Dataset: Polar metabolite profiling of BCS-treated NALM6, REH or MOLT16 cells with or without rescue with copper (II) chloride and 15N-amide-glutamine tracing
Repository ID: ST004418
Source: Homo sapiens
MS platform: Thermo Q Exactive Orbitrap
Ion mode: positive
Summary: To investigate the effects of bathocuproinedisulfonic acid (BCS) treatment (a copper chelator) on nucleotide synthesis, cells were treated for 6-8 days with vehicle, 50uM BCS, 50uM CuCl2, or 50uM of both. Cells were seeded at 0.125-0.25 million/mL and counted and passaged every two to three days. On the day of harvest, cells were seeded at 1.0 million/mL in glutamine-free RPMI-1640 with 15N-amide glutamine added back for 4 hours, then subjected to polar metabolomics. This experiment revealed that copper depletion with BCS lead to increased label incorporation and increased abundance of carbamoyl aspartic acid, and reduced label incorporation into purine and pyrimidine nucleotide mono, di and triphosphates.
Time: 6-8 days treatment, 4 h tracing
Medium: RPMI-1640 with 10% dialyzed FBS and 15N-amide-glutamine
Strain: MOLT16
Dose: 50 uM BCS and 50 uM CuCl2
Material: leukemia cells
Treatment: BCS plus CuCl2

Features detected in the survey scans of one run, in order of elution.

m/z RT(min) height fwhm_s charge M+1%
346.123 8.55 2.3e5 15 - -
319.045 8.55 2.2e5 9 - -
175.043 8.55 1.9e5 25 - -
363.083 8.55 1.9e5 6 - -
357.072 8.55 1.9e5 12 - -
323.107 8.55 1.8e5 28 - -
256.263 8.55 1.5e5 31 - -
284.097 8.55 1.5e5 31 - -
337.076 8.55 1.5e5 26 - -
329.004 8.55 1.4e5 41 - -
277.074 8.55 1.3e5 62 - -
352.086 8.55 1.3e5 16 - -
401.213 8.55 1.3e5 9 - -
292.065 8.55 1.1e5 16 - -
338.341 8.55 1.0e5 12 - -
214.032 8.58 8.0e5 21 - -
266.086 8.58 7.7e5 28 - -
104.071 8.58 7.3e5 69 - -
150.076 8.58 6.6e5 21 - -
469.039 8.58 6.1e5 9 - -
464.083 8.58 5.9e5 9 - -
264.071 8.58 5.7e5 22 - -
158.154 8.58 5.6e5 54 - -
318.080 8.58 4.9e5 15 - -
208.082 8.58 4.6e5 25 - -
146.045 8.58 4.6e5 18 - -
316.063 8.58 3.8e5 54 - -
223.092 8.58 3.4e5 23 - -
112.087 8.58 3.3e5 15 - -
346.056 8.58 3.2e5 10 - -
90.055 8.58 3.1e5 16 - -
218.066 8.58 3.0e5 34 - -
368.038 8.58 2.9e5 9 - -
336.072 8.58 2.8e5 18 - -
188.056 8.58 2.6e5 18 - -
206.102 8.58 2.4e5 28 - -
337.030 8.58 2.4e5 12 - -
291.068 8.58 2.3e5 12 - -
189.985 8.58 2.2e5 15 - -
291.081 8.58 2.2e5 31 - -
341.027 8.58 2.0e5 12 - -
286.054 8.58 1.9e5 22 - -
158.045 8.58 1.8e5 40 - -
345.041 8.58 1.8e5 13 - -
386.049 8.58 1.8e5 12 - -
414.049 8.58 1.8e5 10 - -
251.051 8.58 1.7e5 15 - -
354.101 8.58 1.6e5 22 - -
272.039 8.58 1.5e5 6 - -
178.035 8.58 1.5e5 75 - -
231.061 8.58 1.4e5 23 - -
118.050 8.58 1.4e5 16 - -
207.061 8.58 1.4e5 88 - -
172.072 8.58 1.4e5 13 - -
146.981 8.58 1.4e5 9 - -
222.061 8.58 1.4e5 23 - -
488.151 8.58 1.3e5 38 - -
373.104 8.58 1.2e5 9 - -
273.058 8.58 1.1e5 9 - -
180.051 8.58 9.4e4 6 - -
279.058 8.58 8.8e4 16 - -
321.091 8.60 6.5e5 43 - -
206.066 8.60 5.8e5 10 - -
210.061 8.60 5.2e5 28 - -
364.067 8.60 4.7e5 10 - -
246.060 8.60 4.5e5 15 - -
306.081 8.60 4.4e5 15 - -
382.077 8.60 4.2e5 7 - -
175.072 8.60 4.1e5 12 - -
265.102 8.60 3.9e5 22 - -
227.066 8.60 3.8e5 32 - -
191.103 8.60 3.5e5 12 - -
176.056 8.60 3.3e5 16 - -
401.068 8.60 3.1e5 15 - -
292.113 8.60 2.5e5 34 - -
147.077 8.60 2.3e5 18 - -
302.097 8.60 2.2e5 18 - -
129.018 8.60 2.0e5 10 - -
160.024 8.60 2.0e5 87 - -
335.107 8.60 2.0e5 43 - -
387.033 8.60 1.9e5 12 - -
347.040 8.60 1.8e5 7 - -
189.051 8.60 1.7e5 26 - -
375.090 8.60 1.7e5 19 - -
243.061 8.60 1.7e5 22 - -
244.092 8.60 1.7e5 22 - -
297.068 8.60 1.6e5 24 - -
300.069 8.60 1.6e5 32 - -
274.053 8.60 1.3e5 10 - -
431.093 8.60 1.3e5 19 - -
276.195 8.60 1.2e5 85 - -
372.138 8.60 1.1e5 7 - -
272.087 8.60 1.1e5 21 - -
307.112 8.60 1.1e5 22 - -
102.128 8.60 1.1e5 31 - -
182.045 8.60 1.1e5 43 - -
155.034 8.60 9.6e4 9 - -
191.038 8.60 9.4e4 9 - -
369.022 8.63 3.6e5 10 - -
184.024 8.63 3.4e5 13 - -
274.092 8.63 2.4e5 18 - -
183.077 8.63 2.3e5 18 - -
157.013 8.63 2.1e5 10 - -
301.052 8.63 1.6e5 21 - -
396.112 8.63 1.6e5 10 - -
186.040 8.63 1.6e5 19 - -
419.005 8.63 1.4e5 10 - -
301.035 8.63 1.3e5 7 - -
310.111 8.63 1.3e5 18 - -
343.074 8.63 1.2e5 25 - -
379.085 8.63 1.1e5 28 - -
329.047 8.63 9.8e4 19 - -
719.054 8.65 6.3e5 9 - -
336.052 8.65 6.2e5 10 - -
446.052 8.65 6.1e5 9 - -
177.044 8.65 4.5e5 9 - -
444.055 8.65 4.3e5 9 - -
347.057 8.65 4.0e5 10 - -
179.041 8.65 3.8e5 9 - -
707.072 8.65 3.7e5 9 - -
499.056 8.65 3.7e5 7 - -
342.042 8.65 3.3e5 10 - -
448.050 8.65 3.1e5 9 - -
393.049 8.65 3.0e5 7 - -
391.052 8.65 2.7e5 13 - -
501.054 8.65 2.6e5 6 - -
287.043 8.65 2.1e5 7 - -
721.051 8.65 2.0e5 10 - -
442.058 8.65 2.0e5 6 - -
236.998 8.65 1.8e5 12 - -
150.128 8.65 1.6e5 44 - -
350.070 8.65 1.6e5 12 - -
337.093 8.65 1.5e5 16 - -
283.049 8.65 1.5e5 7 - -
332.145 8.65 1.4e5 9 - -
228.050 8.65 1.2e5 26 - -
184.061 8.65 9.9e4 28 - -
189.124 8.65 9.3e4 10 - -
107.066 8.67 7.7e5 9 - -
349.123 8.67 4.1e5 10 - -
285.046 8.67 3.1e5 13 - -
497.060 8.67 2.8e5 12 - -
174.998 8.67 2.4e5 12 - -
111.019 8.67 2.0e5 12 - -
342.101 8.67 1.5e5 21 - -
197.056 8.70 6.1e5 15 - -
78.067 8.70 5.5e5 12 - -
411.120 8.70 4.4e5 6 - -
133.063 8.70 3.3e5 19 - -
85.040 8.70 2.5e5 13 - -
124.073 8.70 2.0e5 12 - -
170.045 8.70 1.8e5 32 - -
141.030 8.70 1.2e5 13 - -
301.102 8.70 1.2e5 9 - -
158.165 8.70 1.1e5 19 - -
313.142 8.70 9.1e4 34 - -
114.055 8.72 8.1e5 16 - -
125.000 8.72 6.6e5 6 - -
189.196 8.72 2.2e5 35 - -
149.035 8.72 1.6e5 13 - -
71.072 8.72 1.3e5 13 - -
328.112 8.72 1.1e5 9 - -
460.203 8.72 8.8e4 9 - -
362.082 8.75 8.2e5 19 - -
255.058 8.75 4.9e5 13 - -
284.105 8.75 4.5e5 19 - -
322.123 8.75 3.9e5 16 - -
499.216 8.75 2.4e5 6 - -
310.124 8.75 2.0e5 25 - -
721.503 8.75 1.9e5 9 - -
204.064 8.75 1.9e5 10 - -
128.144 8.75 1.6e5 44 - -
241.022 8.75 1.6e5 10 - -
307.038 8.75 1.0e5 6 - -
104.107 8.77 5.0e5 7 - -
132.072 8.77 2.7e5 21 - -
393.102 8.77 2.1e5 21 - -
294.108 8.77 1.9e5 12 - -
258.220 8.77 1.4e5 15 - -
218.114 8.77 1.2e5 13 - -
102.091 8.77 9.6e4 22 - -
283.109 8.80 1.3e5 15 - -
130.063 8.82 8.0e5 6 - -
296.096 8.82 5.9e5 16 - -
137.082 8.82 4.5e5 7 - -
112.087 8.82 3.8e5 9 - -
314.107 8.82 3.7e5 22 - -
98.984 8.82 3.2e5 10 - -
364.097 8.82 2.1e5 6 - -
154.098 8.82 2.0e5 12 - -
139.087 8.82 1.5e5 15 - -
127.087 8.82 1.3e5 15 - -
138.103 8.82 1.3e5 22 - -
87.063 8.82 1.1e5 10 - -
181.050 8.82 9.0e4 7 - -
251.123 8.85 8.5e5 12 - -
259.107 8.85 7.1e5 16 - -
432.142 8.85 5.6e5 9 - -
126.103 8.85 5.4e5 6 - -
666.131 8.85 5.3e5 12 1 30
